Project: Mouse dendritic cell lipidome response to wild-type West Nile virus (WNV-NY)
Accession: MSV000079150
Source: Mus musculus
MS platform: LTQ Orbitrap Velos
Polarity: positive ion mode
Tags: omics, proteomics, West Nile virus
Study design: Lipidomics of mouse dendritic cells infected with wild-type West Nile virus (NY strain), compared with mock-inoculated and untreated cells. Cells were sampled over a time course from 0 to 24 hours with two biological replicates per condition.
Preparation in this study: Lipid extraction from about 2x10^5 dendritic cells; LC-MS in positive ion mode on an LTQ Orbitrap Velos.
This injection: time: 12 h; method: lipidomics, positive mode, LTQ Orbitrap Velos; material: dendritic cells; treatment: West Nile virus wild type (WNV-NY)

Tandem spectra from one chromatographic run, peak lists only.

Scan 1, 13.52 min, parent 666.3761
(147.1185, 4)
(215.1455, 8)
(223.0542, 20)
(241.0652, 3)
(243.1766, 3)
(271.2090, 9)
(279.1176, 22)
(335.1813, 9)
(377.0935, 4)
(433.1587, 24)
(453.1277, 21)
(509.1908, 55)
(565.2535, 7)
(621.3169, 100)

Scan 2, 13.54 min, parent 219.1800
(95.1060, 5)
(119.1195, 3)
(123.1210, 16)
(135.1111, 28)
(140.9523, 63)
(159.1808, 62)
(161.2056, 4)
(163.1777, 66)
(173.0716, 38)
(183.1310, 5)
(191.1588, 58)
(201.1101, 100)
(203.1990, 7)

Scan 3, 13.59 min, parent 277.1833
(147.0114, 4)
(161.0405, 12)
(177.1434, 3)
(183.0543, 17)
(201.0795, 16)
(203.0466, 38)
(217.0675, 5)
(221.0864, 16)
(235.1434, 100)
(259.1284, 25)

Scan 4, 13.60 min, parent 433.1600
(215.0991, 9)
(222.9941, 11)
(244.9564, 16)
(279.0938, 33)
(320.9991, 40)
(335.1585, 6)
(377.0752, 100)
(415.2999, 4)
(416.3438, 4)

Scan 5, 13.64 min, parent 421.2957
(93.0709, 11)
(95.0866, 4)
(97.1021, 5)
(107.0867, 18)
(109.1024, 67)
(111.0815, 7)
(119.0867, 5)
(125.0973, 12)
(135.0818, 16)
(137.0975, 6)
(153.0924, 5)
(155.1083, 97)
(172.1350, 100)
(173.1190, 46)

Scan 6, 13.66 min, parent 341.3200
(281.1708, 10)
(296.2223, 100)
(299.1864, 4)
(323.2191, 11)
(324.2027, 11)

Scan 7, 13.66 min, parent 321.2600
(147.0221, 1)
(223.0528, 1)
(321.2632, 100)

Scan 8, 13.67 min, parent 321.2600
(189.1807, 9)
(219.2052, 5)
(223.0973, 6)
(233.0988, 6)
(249.2186, 5)
(251.2459, 4)
(265.1920, 23)
(267.0544, 5)
(277.2262, 4)
(285.1095, 16)
(289.2528, 14)
(293.2262, 12)
(303.2014, 100)
(304.2922, 26)

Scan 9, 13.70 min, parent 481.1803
(165.0329, 9)
(181.0279, 4)
(195.0437, 47)
(283.1122, 4)
(313.1231, 10)
(369.0537, 10)
(369.1864, 13)
(425.1168, 100)
(481.1799, 45)

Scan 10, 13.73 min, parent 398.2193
(149.9915, 3)
(164.0887, 7)
(165.0591, 21)
(166.1758, 3)
(192.1153, 8)
(193.0421, 4)
(194.0476, 29)
(210.0631, 100)
(236.0835, 12)
(282.0654, 85)
(380.3316, 3)

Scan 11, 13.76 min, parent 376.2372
(91.0556, 16)
(105.0719, 8)
(117.0110, 100)
(147.0222, 58)
(148.0471, 6)
(165.0331, 20)
(175.0185, 12)
(227.0511, 7)
(237.7658, 6)
(241.0647, 9)
(245.0005, 13)
(284.2960, 11)
(321.0312, 48)
(357.9839, 6)

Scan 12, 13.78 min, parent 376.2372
(117.0620, 19)
(147.0796, 14)
(284.2788, 8)
(286.1729, 9)
(313.2301, 8)
(321.0191, 100)
(330.6716, 9)
(331.2727, 26)
(341.2196, 8)
(347.1212, 18)
(348.3212, 15)
(358.2704, 53)
(359.2807, 71)
(367.4168, 10)

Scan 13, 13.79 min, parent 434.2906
(98.9853, 100)
(101.8536, 9)
(147.1186, 13)
(165.0337, 13)
(183.0440, 42)
(210.9519, 15)
(212.9510, 9)
(229.0043, 44)
(244.9998, 18)
(246.0027, 18)
(247.0045, 15)
(296.2592, 9)
(323.0389, 11)
(379.1025, 25)

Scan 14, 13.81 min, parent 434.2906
(172.0828, 67)
(228.9297, 77)
(276.1496, 38)
(281.1857, 21)
(320.8966, 29)
(322.8737, 87)
(324.9012, 18)
(376.2501, 15)
(378.3435, 17)
(379.1292, 98)
(399.2796, 16)
(403.2852, 15)
(417.2180, 100)
(418.2932, 42)

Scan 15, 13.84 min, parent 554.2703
(452.0585, 50)
(453.1526, 100)
(481.1082, 8)
(486.8135, 4)
(491.4248, 5)
(494.2059, 7)
(497.3191, 8)
(498.3334, 22)
(499.1491, 16)
(519.3374, 5)
(534.1193, 4)
(535.0730, 4)
(536.2949, 37)
(537.3459, 15)

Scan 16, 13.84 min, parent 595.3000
(117.0112, 100)
(147.0220, 4)
(147.1185, 5)
(295.1123, 3)
(393.0906, 10)
(407.0099, 47)
(481.1798, 12)
(509.0943, 14)
(539.1055, 12)
(539.2341, 4)
(565.1577, 25)

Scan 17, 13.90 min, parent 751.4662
(362.4289, 28)
(365.2806, 39)
(454.3239, 22)
(595.3666, 21)
(596.9413, 20)
(660.7365, 24)
(664.6373, 23)
(691.3567, 26)
(716.4541, 34)
(723.2745, 21)
(731.8986, 44)
(733.5894, 100)
(734.5071, 24)
(736.0190, 35)

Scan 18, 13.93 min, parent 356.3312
(237.1105, 8)
(238.2705, 10)
(256.0711, 7)
(268.1350, 9)
(269.0090, 10)
(270.1891, 7)
(283.2801, 14)
(284.2782, 46)
(292.2589, 7)
(311.2513, 12)
(318.1791, 12)
(326.0847, 18)
(338.2994, 100)
(339.2461, 21)

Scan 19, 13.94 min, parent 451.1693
(387.1741, 13)
(395.0486, 100)
(433.1160, 12)

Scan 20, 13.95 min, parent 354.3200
(103.1350, 99)
(175.0839, 63)
(220.0947, 13)
(262.2979, 24)
(266.9752, 26)
(278.0748, 10)
(282.2225, 9)
(296.2993, 31)
(298.2174, 12)
(308.3695, 11)
(309.3817, 11)
(318.3363, 85)
(336.3760, 100)
(337.2216, 53)

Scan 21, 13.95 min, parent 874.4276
(95.0866, 33)
(97.1021, 14)
(109.1025, 30)
(117.0112, 100)
(119.0871, 11)
(123.1181, 16)
(133.1024, 13)
(147.1183, 16)
(161.1342, 13)
(245.2289, 25)
(263.2399, 32)
(509.0945, 14)
(565.1584, 14)
(595.1668, 16)

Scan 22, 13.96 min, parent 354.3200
(103.0748, 55)
(137.1767, 10)
(175.1802, 49)
(267.1306, 28)
(282.2299, 9)
(294.3676, 7)
(296.2688, 22)
(308.2186, 11)
(309.1659, 8)
(313.1023, 7)
(318.2864, 29)
(335.4171, 7)
(336.2556, 100)
(337.2599, 34)

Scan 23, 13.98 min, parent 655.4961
(172.1312, 9)
(358.0889, 31)
(375.9837, 9)
(422.4247, 11)
(449.3818, 17)
(451.4755, 56)
(467.4389, 12)
(538.9408, 11)
(539.5835, 16)
(595.1480, 100)
(596.2008, 11)
(637.5106, 23)
(638.3336, 36)
(639.3355, 10)

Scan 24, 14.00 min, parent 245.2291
(119.0623, 17)
(121.0909, 26)
(123.1200, 14)
(133.0498, 52)
(135.0901, 24)
(137.1613, 10)
(147.0722, 68)
(149.0826, 45)
(161.0967, 100)
(163.1030, 44)
(175.1204, 82)
(189.1059, 66)
(203.1248, 30)
(217.1666, 31)

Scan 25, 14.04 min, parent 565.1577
(116.9692, 13)
(495.1446, 4)
(509.1255, 100)
(547.3952, 11)

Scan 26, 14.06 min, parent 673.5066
(232.8241, 27)
(320.1944, 19)
(568.4130, 20)
(581.2684, 33)
(629.2369, 32)
(631.3122, 46)
(641.6098, 19)
(642.4599, 23)
(653.7637, 31)
(655.4122, 53)
(656.3729, 100)
(657.0563, 21)
(661.7521, 22)
(663.8901, 21)

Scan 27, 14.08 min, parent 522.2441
(449.1053, 100)
(466.2131, 13)
(503.5812, 3)
(505.0208, 47)

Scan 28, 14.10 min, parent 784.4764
(280.2314, 7)
(368.2352, 33)
(449.3658, 4)
(727.6851, 13)
(728.4349, 100)
(766.4878, 27)
(767.4856, 31)
(778.2004, 6)

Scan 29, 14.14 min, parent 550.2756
(260.9951, 3)
(318.2142, 4)
(336.2255, 4)
(337.0259, 3)
(393.0905, 72)
(449.1535, 100)
(532.4087, 22)

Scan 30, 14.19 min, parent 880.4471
(233.2431, 21)
(292.2766, 21)
(349.3926, 47)
(399.2524, 36)
(492.1194, 22)
(569.3301, 30)
(723.5615, 100)
(753.1035, 23)
(795.9618, 51)
(827.5548, 28)
(845.5045, 39)
(862.4609, 53)
(863.5382, 84)
(871.9709, 42)

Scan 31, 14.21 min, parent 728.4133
(245.2263, 6)
(263.1237, 16)
(280.1956, 100)
(393.1015, 26)
(448.2730, 4)
(449.1296, 76)
(710.4236, 8)
(711.3436, 5)

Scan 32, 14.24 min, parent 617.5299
(320.2537, 20)
(369.2551, 11)
(440.1924, 13)
(459.4316, 23)
(460.3247, 33)
(512.4371, 12)
(559.4263, 28)
(572.4592, 15)
(578.7860, 12)
(582.2057, 45)
(586.1816, 11)
(599.5106, 91)
(600.4201, 100)
(606.5959, 33)

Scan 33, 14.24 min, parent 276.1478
(105.0709, 8)
(121.1026, 9)
(135.1183, 11)
(147.1182, 11)
(149.1341, 9)
(161.1342, 15)
(163.1498, 7)
(171.1182, 6)
(175.1497, 32)
(217.1973, 25)
(231.2130, 18)
(241.1975, 42)
(258.2242, 7)
(259.2082, 100)

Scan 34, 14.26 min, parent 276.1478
(175.1747, 6)
(217.2014, 3)
(241.1301, 18)
(258.1971, 14)
(259.1866, 100)

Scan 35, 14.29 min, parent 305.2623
(123.1179, 6)
(151.1442, 23)
(161.0918, 5)
(179.0264, 16)
(221.1838, 7)
(231.2533, 5)
(233.1504, 12)
(249.1528, 7)
(259.2610, 10)
(260.1566, 7)
(261.2326, 6)
(273.1720, 10)
(287.1705, 100)
(288.2406, 46)

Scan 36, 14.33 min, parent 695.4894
(353.2338, 29)
(369.1242, 24)
(380.2909, 22)
(398.1216, 32)
(414.3032, 22)
(462.2438, 25)
(503.1887, 26)
(583.5221, 25)
(584.3323, 29)
(610.4431, 25)
(669.3121, 33)
(677.6550, 100)
(679.3646, 42)
(685.9969, 41)

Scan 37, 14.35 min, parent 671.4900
(320.2423, 16)
(422.7638, 8)
(573.3944, 10)
(611.1547, 24)
(612.1374, 8)
(614.3733, 8)
(615.6891, 46)
(622.4238, 11)
(626.7808, 10)
(627.4118, 8)
(653.3071, 100)
(654.3986, 24)
(655.5396, 10)
(663.6296, 11)

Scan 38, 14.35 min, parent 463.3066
(111.0218, 20)
(117.0112, 52)
(133.0426, 15)
(147.0221, 34)
(163.0534, 39)
(165.0329, 24)
(181.0647, 13)
(193.0649, 12)
(197.0150, 13)
(227.0255, 100)
(257.0365, 29)
(323.1777, 11)
(353.1910, 16)
(433.1949, 24)

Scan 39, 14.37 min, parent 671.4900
(485.3612, 10)
(586.7823, 14)
(602.5431, 13)
(611.2307, 10)
(612.2370, 12)
(614.2509, 20)
(615.2418, 18)
(626.4352, 12)
(628.2438, 15)
(636.2894, 9)
(639.6157, 11)
(653.4695, 100)
(654.4455, 56)
(659.8564, 13)

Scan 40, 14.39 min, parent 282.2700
(246.2659, 6)
(247.2102, 40)
(264.2257, 27)
(265.1931, 100)

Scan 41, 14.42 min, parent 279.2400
(95.0866, 62)
(109.1024, 70)
(119.0869, 19)
(121.1025, 19)
(123.1182, 37)
(127.1131, 100)
(135.1183, 50)
(137.1339, 30)
(147.1183, 20)
(153.1290, 27)
(165.1292, 15)
(243.2134, 28)
(261.2241, 89)
(262.2278, 22)

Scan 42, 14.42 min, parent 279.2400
(109.0942, 8)
(123.1246, 7)
(127.0559, 20)
(135.0918, 16)
(137.1400, 10)
(153.1161, 12)
(163.1093, 8)
(165.1287, 8)
(223.1400, 7)
(233.2447, 11)
(243.2045, 29)
(244.1861, 7)
(261.2342, 100)
(262.2504, 14)

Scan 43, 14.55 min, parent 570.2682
(195.0417, 39)
(291.2995, 6)
(297.2232, 7)
(338.2983, 5)
(371.2861, 6)
(455.4448, 7)
(465.5565, 6)
(507.4689, 7)
(512.1892, 10)
(514.1633, 11)
(524.3156, 5)
(525.4685, 14)
(552.3935, 36)
(553.4696, 100)

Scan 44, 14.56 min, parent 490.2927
(116.9690, 21)
(117.0110, 11)
(189.1325, 3)
(195.0381, 100)
(284.0467, 7)
(300.2524, 3)
(361.1009, 5)
(399.6598, 4)
(406.2124, 3)
(417.1650, 19)
(425.8133, 4)
(435.2774, 3)
(455.2838, 7)
(479.9792, 3)

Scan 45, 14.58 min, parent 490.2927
(194.9879, 100)
(284.0944, 5)
(417.1761, 8)
(427.0826, 4)
(434.2066, 7)
(445.4113, 9)
(455.3191, 11)
(472.3017, 9)
(473.2632, 20)

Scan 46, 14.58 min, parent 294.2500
(133.1025, 6)
(138.0926, 6)
(147.1183, 6)
(151.1132, 8)
(165.1291, 6)
(170.1192, 7)
(175.1497, 6)
(179.1451, 6)
(231.2130, 12)
(241.1974, 10)
(249.2238, 22)
(259.2083, 26)
(276.2352, 11)
(277.2192, 100)

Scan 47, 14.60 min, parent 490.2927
(194.9445, 100)
(284.0831, 6)
(417.1795, 10)
(427.2278, 4)
(434.2207, 10)
(445.3297, 6)
(455.2921, 10)
(472.2827, 7)
(473.2974, 14)

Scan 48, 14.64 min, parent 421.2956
(107.0731, 7)
(109.0896, 9)
(125.0186, 9)
(135.0192, 12)
(155.0371, 29)
(171.1083, 7)
(172.0562, 100)
(172.8128, 5)
(188.0406, 26)
(276.0751, 41)
(304.2171, 4)
(305.1897, 6)
(375.3667, 7)
(376.1811, 64)

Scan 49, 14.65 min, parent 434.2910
(216.1874, 11)
(223.0664, 13)
(244.9482, 10)
(279.1060, 17)
(280.1375, 38)
(321.0765, 23)
(322.0485, 39)
(322.9237, 27)
(324.9867, 11)
(371.2756, 12)
(377.0166, 30)
(378.1181, 100)
(379.1147, 20)
(417.1837, 56)

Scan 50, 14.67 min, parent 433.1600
(98.9854, 5)
(147.1185, 19)
(151.0171, 2)
(161.1343, 2)
(163.0174, 2)
(189.1658, 3)
(215.1455, 3)
(223.0545, 5)
(226.9897, 2)
(245.0002, 30)
(279.1176, 4)
(321.0321, 11)
(377.0959, 16)
(433.1590, 100)

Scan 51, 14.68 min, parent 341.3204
(278.2214, 3)
(281.2067, 27)
(296.2313, 100)
(299.2159, 13)
(323.2587, 4)

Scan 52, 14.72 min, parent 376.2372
(91.0553, 71)
(99.1357, 43)
(123.1010, 40)
(135.0558, 42)
(138.8463, 42)
(142.1104, 45)
(284.2975, 49)
(284.9644, 38)
(300.1507, 40)
(319.2791, 67)
(321.0300, 100)

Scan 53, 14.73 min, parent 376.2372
(166.0751, 10)
(223.1393, 14)
(264.1490, 15)
(313.2501, 17)
(317.1855, 10)
(320.1748, 32)
(321.1542, 41)
(331.3511, 39)
(332.3779, 10)
(341.7259, 13)
(344.3571, 10)
(353.8133, 15)
(358.2977, 100)
(359.3127, 88)

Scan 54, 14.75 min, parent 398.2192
(164.0468, 15)
(165.0698, 23)
(166.0993, 15)
(192.1442, 3)
(194.0959, 21)
(208.0905, 4)
(210.0781, 47)
(236.0985, 20)
(252.1435, 3)
(282.0933, 100)

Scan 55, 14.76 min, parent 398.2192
(164.1131, 20)
(165.0885, 24)
(166.1138, 16)
(192.0942, 4)
(194.1213, 20)
(208.1240, 5)
(210.0987, 46)
(236.1327, 21)
(252.1251, 5)
(282.1297, 100)

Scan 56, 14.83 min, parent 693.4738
(177.0714, 16)
(278.2235, 16)
(346.0347, 33)
(347.3559, 16)
(398.4335, 17)
(456.4027, 19)
(471.0734, 15)
(520.4087, 17)
(540.5315, 15)
(579.2786, 33)
(629.0738, 76)
(637.2775, 100)
(676.5348, 46)
(685.1123, 34)

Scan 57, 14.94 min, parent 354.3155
(103.1411, 66)
(140.0409, 23)
(175.1015, 97)
(216.2667, 70)
(256.2400, 38)
(261.3189, 23)
(267.0771, 65)
(277.0906, 37)
(282.2668, 79)
(309.3068, 100)
(318.2530, 32)
(322.1772, 31)
(336.3153, 76)
(337.3121, 77)

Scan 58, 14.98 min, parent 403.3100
(101.0284, 77)
(133.8819, 69)
(267.8907, 93)
(269.9476, 86)
(338.1054, 90)
(376.8204, 78)
(393.7957, 100)
(400.3413, 80)

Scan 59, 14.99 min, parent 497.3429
(198.2202, 5)
(254.1129, 5)
(290.0479, 5)
(316.7689, 6)
(323.0376, 5)
(325.1659, 6)
(343.3322, 6)
(393.2126, 5)
(395.2136, 14)
(425.7883, 7)
(427.2419, 100)
(439.2878, 23)

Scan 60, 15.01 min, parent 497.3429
(385.1950, 13)
(394.9837, 11)
(427.2413, 34)
(428.2059, 16)
(434.2927, 10)
(438.4532, 10)
(439.3104, 93)
(452.4128, 22)
(453.3181, 12)
(461.2129, 16)
(462.2741, 18)
(467.2776, 21)
(479.4009, 100)
(480.3177, 33)

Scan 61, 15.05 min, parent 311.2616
(203.1238, 5)
(221.1478, 15)
(239.1284, 100)
(239.7875, 4)
(257.1123, 10)
(293.1764, 22)

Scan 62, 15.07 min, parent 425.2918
(233.1608, 6)
(296.2313, 4)
(335.2969, 8)
(337.2682, 3)
(353.2111, 5)
(362.2994, 3)
(369.1110, 6)
(379.3657, 14)
(380.4154, 10)
(393.1750, 7)
(407.2415, 49)
(408.3071, 100)

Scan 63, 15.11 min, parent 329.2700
(98.9854, 100)
(139.1132, 4)
(174.9945, 10)
(176.9911, 3)
(185.1187, 6)
(195.0381, 18)
(203.1298, 11)
(209.0989, 3)
(239.1680, 3)
(268.2666, 11)
(311.1858, 5)
(311.2440, 3)
(312.2354, 19)

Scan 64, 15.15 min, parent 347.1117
(190.9561, 55)
(196.9278, 100)
(211.1839, 10)
(247.1074, 64)
(273.2360, 14)
(283.1962, 16)
(291.1284, 76)
(301.2500, 15)
(303.2309, 10)
(305.1790, 16)
(311.2488, 25)
(315.2124, 23)
(329.2311, 81)
(330.2292, 13)

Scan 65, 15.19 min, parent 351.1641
(133.0297, 5)
(193.0667, 49)
(201.0484, 6)
(221.0984, 4)
(231.0829, 3)
(233.0621, 10)
(249.0935, 6)
(259.0781, 12)
(277.0890, 100)
(295.0912, 29)

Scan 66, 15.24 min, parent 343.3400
(95.0865, 31)
(107.0867, 22)
(109.1024, 30)
(121.1021, 28)
(125.0981, 35)
(135.0816, 83)
(139.0758, 24)
(170.1559, 26)
(217.1435, 21)
(273.1627, 100)
(313.0074, 35)
(325.2191, 47)
(326.2536, 54)
(341.2293, 33)

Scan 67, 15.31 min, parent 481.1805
(165.0331, 8)
(181.0281, 3)
(195.0438, 47)
(313.1233, 11)
(369.0541, 10)
(369.1867, 10)
(425.1171, 100)
(481.1801, 37)

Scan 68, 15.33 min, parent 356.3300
(98.9852, 27)
(199.0749, 69)
(200.0793, 46)
(233.1601, 21)
(252.0563, 16)
(258.7268, 19)
(285.0125, 31)
(286.0132, 100)
(287.0100, 23)
(298.1063, 21)
(307.8551, 20)

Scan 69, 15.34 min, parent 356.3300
(199.0378, 37)
(200.0358, 20)
(255.1533, 59)
(256.1042, 100)
(268.1520, 12)
(293.1778, 14)
(296.0986, 18)
(297.2623, 17)
(299.2151, 18)
(300.1682, 38)
(311.2075, 47)
(321.2259, 13)
(338.2805, 42)
(339.2729, 33)

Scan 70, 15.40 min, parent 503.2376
(149.0380, 1)
(165.0330, 2)
(217.1013, 38)
(297.1284, 2)
(315.1391, 2)
(353.1914, 13)
(371.2024, 3)
(447.1745, 39)
(503.2376, 100)

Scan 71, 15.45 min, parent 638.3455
(268.0402, 4)
(337.0266, 4)
(393.0909, 9)
(394.0935, 8)
(525.1860, 8)
(526.1885, 26)
(581.2441, 10)
(582.2519, 100)

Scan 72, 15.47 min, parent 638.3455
(447.2105, 5)
(526.2130, 4)
(581.3003, 14)
(582.2841, 100)
(583.2428, 6)
(620.5587, 5)
(621.3445, 17)

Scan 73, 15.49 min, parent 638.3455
(526.2903, 3)
(581.3044, 16)
(582.3104, 100)
(583.3685, 3)
(620.7192, 5)
(621.3784, 14)

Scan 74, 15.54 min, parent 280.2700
(95.0866, 9)
(109.1023, 9)
(114.0924, 4)
(123.1181, 5)
(128.1084, 4)
(135.1182, 4)
(137.1339, 4)
(142.1243, 4)
(149.1339, 4)
(165.1653, 5)
(179.1813, 5)
(245.2289, 33)
(263.2396, 53)
(280.2663, 100)

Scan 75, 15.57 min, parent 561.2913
(217.1007, 22)
(353.1909, 8)
(447.1742, 25)
(503.2368, 100)

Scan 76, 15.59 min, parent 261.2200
(121.0814, 5)
(135.0710, 10)
(145.0715, 5)
(147.0969, 6)
(149.1599, 15)
(153.1412, 11)
(161.1291, 8)
(163.1706, 25)
(173.1178, 6)
(177.1631, 8)
(187.2313, 6)
(215.2578, 7)
(233.2265, 9)
(243.2044, 100)

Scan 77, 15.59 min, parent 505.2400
(108.0457, 2)
(165.0311, 2)
(217.1011, 30)
(218.1045, 26)
(219.1056, 13)
(298.1319, 2)
(353.1913, 3)
(354.1939, 6)
(355.1971, 9)
(369.1862, 6)
(373.2084, 2)
(448.1772, 12)
(449.1806, 44)
(505.2441, 100)

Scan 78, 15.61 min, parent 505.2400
(217.0626, 7)
(218.0603, 6)
(353.2129, 3)
(354.1913, 5)
(355.1849, 5)
(369.1730, 4)
(447.1848, 12)
(448.2026, 67)
(449.1795, 100)
(505.2444, 7)

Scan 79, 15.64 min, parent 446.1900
(217.0260, 7)
(241.1545, 13)
(297.0915, 5)
(335.1483, 12)
(353.1597, 7)
(361.0334, 16)
(390.1792, 3)
(417.1030, 100)
(417.7918, 3)
(429.2652, 5)

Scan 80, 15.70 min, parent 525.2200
(337.2624, 3)
(393.2448, 21)
(394.1728, 7)
(449.4526, 3)
(452.1526, 4)
(455.2382, 5)
(467.4219, 4)
(469.1587, 100)
(470.2011, 11)
(480.3500, 3)
(506.6695, 5)
(507.4321, 18)
(508.4816, 11)
(513.8165, 4)

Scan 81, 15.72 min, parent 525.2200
(180.9728, 4)
(393.1650, 21)
(394.2544, 7)
(456.2773, 3)
(467.3959, 5)
(469.1490, 100)
(470.1200, 11)
(481.1493, 5)
(489.3949, 4)
(506.3529, 6)
(507.3942, 30)
(508.4392, 7)
(513.9794, 5)
(516.8932, 5)

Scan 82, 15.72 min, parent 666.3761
(223.0537, 3)
(271.2085, 7)
(279.1174, 9)
(335.1806, 11)
(433.1570, 5)
(453.1272, 6)
(509.1900, 43)
(565.2535, 18)
(621.3161, 100)

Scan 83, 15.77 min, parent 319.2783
(89.1246, 17)
(133.0113, 13)
(151.0745, 60)
(193.1836, 7)
(207.1021, 6)
(257.1693, 15)
(263.1539, 9)
(273.2677, 7)
(274.3218, 6)
(283.3089, 7)
(287.1656, 10)
(301.1957, 100)
(302.2613, 36)
(303.3044, 12)

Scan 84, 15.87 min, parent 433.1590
(98.9853, 3)
(147.1184, 9)
(151.0171, 1)
(161.1342, 1)
(163.0173, 1)
(189.1656, 2)
(215.1452, 2)
(223.0541, 3)
(226.9891, 1)
(245.0000, 17)
(279.1173, 3)
(321.0320, 7)
(377.0955, 12)
(433.1586, 100)

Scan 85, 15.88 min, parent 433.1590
(215.0618, 10)
(222.9720, 8)
(244.9630, 12)
(279.0798, 31)
(320.9516, 38)
(335.1237, 6)
(377.0468, 100)
(415.3232, 5)
(416.2924, 5)

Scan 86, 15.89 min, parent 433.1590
(215.0839, 8)
(223.0519, 8)
(244.9465, 13)
(279.0541, 29)
(320.9814, 37)
(335.1402, 7)
(377.0879, 100)
(415.2530, 4)
(416.2811, 6)
(433.1627, 27)

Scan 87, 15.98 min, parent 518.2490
(184.0352, 4)
(343.1511, 4)
(347.1872, 4)
(446.2621, 4)
(455.3656, 29)
(458.1116, 4)
(473.2010, 21)
(482.5376, 8)
(483.4196, 14)
(485.2388, 4)
(486.2999, 6)
(500.3688, 26)
(501.2516, 100)
(509.5084, 11)

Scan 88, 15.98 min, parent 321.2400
(147.0221, 2)
(165.0331, 1)
(321.2430, 100)

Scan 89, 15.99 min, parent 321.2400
(147.0317, 10)
(148.9943, 6)
(223.2416, 12)
(233.0313, 9)
(235.2488, 5)
(247.1486, 14)
(249.2753, 6)
(261.2288, 8)
(265.2556, 9)
(275.2997, 10)
(285.2245, 7)
(289.2438, 19)
(303.1748, 100)
(304.2002, 31)

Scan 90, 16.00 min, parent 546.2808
(103.0401, 13)
(117.0112, 3)
(121.0662, 7)
(133.0877, 5)
(147.0664, 4)
(165.0930, 5)
(233.1920, 14)
(277.2162, 5)
(313.0643, 19)
(335.2256, 8)
(377.0960, 12)
(445.1589, 65)
(501.2222, 100)

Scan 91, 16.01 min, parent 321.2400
(147.0031, 9)
(151.1699, 7)
(181.1650, 7)
(233.1695, 7)
(241.1522, 9)
(247.1444, 9)
(249.2760, 6)
(261.1887, 7)
(265.1826, 18)
(275.2719, 10)
(279.1023, 11)
(289.2351, 21)
(303.2179, 100)
(304.3046, 21)
